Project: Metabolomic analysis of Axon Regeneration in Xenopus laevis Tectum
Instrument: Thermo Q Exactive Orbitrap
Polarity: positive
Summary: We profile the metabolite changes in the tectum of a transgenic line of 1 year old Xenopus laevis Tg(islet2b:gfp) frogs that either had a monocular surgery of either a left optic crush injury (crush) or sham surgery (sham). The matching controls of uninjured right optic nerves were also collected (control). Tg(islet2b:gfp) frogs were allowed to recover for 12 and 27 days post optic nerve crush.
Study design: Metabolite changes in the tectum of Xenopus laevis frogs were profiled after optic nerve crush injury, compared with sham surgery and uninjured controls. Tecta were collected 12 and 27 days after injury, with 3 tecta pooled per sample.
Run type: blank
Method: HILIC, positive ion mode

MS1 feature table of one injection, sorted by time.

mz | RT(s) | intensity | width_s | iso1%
196.144 | 299 | 4.8e5 | 4 | -
255.156 | 299 | 4.6e5 | 4 | 13
134.117 | 299 | 3.5e5 | 5 | -
256.299 | 299 | 3.3e5 | 4 | -
130.159 | 299 | 3.3e5 | 5 | -
130.097 | 299 | 3.2e5 | 5 | -
157.097 | 299 | 2.9e5 | 5 | -
196.205 | 299 | 2.9e5 | 5 | 14
192.122 | 299 | 2.5e5 | 5 | 7
168.113 | 299 | 2.4e5 | 4 | -
164.128 | 299 | 2.2e5 | 4 | -
304.299 | 299 | 2.1e5 | 4 | -
139.122 | 299 | 2.1e5 | 4 | -
313.197 | 299 | 2.1e5 | 4 | -
298.309 | 299 | 2.0e5 | 4 | -
332.330 | 299 | 1.9e5 | 4 | 23
121.974 | 299 | 1.8e5 | 4 | -
141.102 | 299 | 1.7e5 | 5 | -
144.101 | 299 | 1.7e5 | 4 | -
173.078 | 299 | 1.7e5 | 4 | -
261.130 | 299 | 1.4e5 | 4 | 10
318.291 | 299 | 1.3e5 | 4 | -
169.133 | 299 | 1.2e5 | 5 | -
194.128 | 299 | 1.1e5 | 4 | -
300.325 | 299 | 1.1e5 | 4 | -
194.138 | 299 | 1.1e5 | 4 | -
118.086 | 299 | 1.1e5 | 5 | -
146.018 | 299 | 9.5e4 | 6 | -
131.081 | 299 | 9.3e4 | 4 | -
305.156 | 299 | 9.0e4 | 4 | -
143.117 | 299 | 8.2e4 | 5 | -
276.141 | 299 | 8.0e4 | 4 | -
319.163 | 299 | 7.9e4 | 4 | -
224.175 | 299 | 7.8e4 | 4 | -
146.117 | 299 | 6.9e4 | 5 | -
182.128 | 299 | 6.8e4 | 5 | -
123.971 | 299 | 6.8e4 | 4 | -
156.113 | 299 | 6.5e4 | 5 | -
187.107 | 299 | 6.5e4 | 4 | -
168.149 | 299 | 5.5e4 | 4 | -
145.133 | 299 | 5.4e4 | 4 | -
245.099 | 299 | 5.2e4 | 4 | -
425.286 | 299 | 5.1e4 | 5 | -
349.182 | 299 | 4.6e4 | 4 | -
139.086 | 299 | 4.3e4 | 4 | -
331.208 | 299 | 4.3e4 | 4 | -
167.117 | 299 | 4.2e4 | 4 | -
146.980 | 299 | 4.8e5 | 7 | -
132.003 | 299 | 2.4e5 | 6 | -
129.138 | 299 | 7.0e4 | 4 | -
160.180 | 299 | 6.3e4 | 4 | -
213.109 | 299 | 5.4e4 | 4 | -
106.046 | 301 | 4.0e5 | 5 | -
105.044 | 301 | 6.2e4 | 3 | -
74.098 | 304 | 2.9e5 | 2 | -
158.964 | 304 | 2.4e5 | 8 | -
104.992 | 304 | 1.8e5 | 5 | -
86.097 | 304 | 1.5e5 | 4 | -
74.098 | 304 | 1.0e5 | 4 | -
105.110 | 304 | 9.8e4 | 4 | -
74.098 | 304 | 9.5e4 | 5 | -
226.951 | 304 | 2.1e5 | 10 | -
158.964 | 308 | 2.6e5 | 5 | -
172.979 | 308 | 1.9e5 | 18 | -
90.092 | 308 | 1.0e5 | 6 | -
240.966 | 310 | 1.4e5 | 13 | -
79.990 | 311 | 1.7e5 | 4 | -
106.039 | 311 | 5.3e4 | 9 | -
132.003 | 312 | 4.2e5 | 7 | 3
158.964 | 312 | 2.8e5 | 3 | -
146.018 | 312 | 1.2e5 | 7 | -
199.990 | 312 | 7.9e4 | 5 | -
87.092 | 312 | 6.7e4 | 4 | -
214.006 | 312 | 4.6e4 | 5 | -
173.029 | 312 | 4.2e4 | 5 | -
210.133 | 312 | 4.2e5 | 2 | -
102.091 | 314 | 1.8e5 | 2 | 4
97.076 | 314 | 1.5e5 | 3 | -
85.076 | 314 | 6.1e4 | 3 | -
86.097 | 314 | 5.3e4 | 3 | -
90.977 | 316 | 4.4e5 | 3 | -
319.163 | 316 | 7.1e4 | 6 | -
129.138 | 316 | 5.1e4 | 6 | -
100.112 | 318 | 4.0e5 | 5 | 6
106.086 | 318 | 3.5e5 | 5 | 4
97.076 | 318 | 2.3e5 | 5 | -
104.992 | 318 | 2.1e5 | 6 | -
102.091 | 318 | 1.7e5 | 5 | -
88.076 | 318 | 1.7e5 | 5 | -
90.092 | 318 | 1.1e5 | 5 | -
85.076 | 318 | 8.9e4 | 5 | -
80.948 | 318 | 7.9e4 | 5 | -
88.112 | 318 | 7.2e4 | 5 | -
100.087 | 318 | 5.8e4 | 5 | -
86.097 | 318 | 5.0e4 | 5 | -
75.094 | 318 | 4.8e4 | 5 | -
105.110 | 318 | 4.3e4 | 5 | -
158.964 | 319 | 4.6e5 | 6 | 2
210.133 | 319 | 4.5e5 | 6 | 8
255.156 | 319 | 4.4e5 | 6 | 12
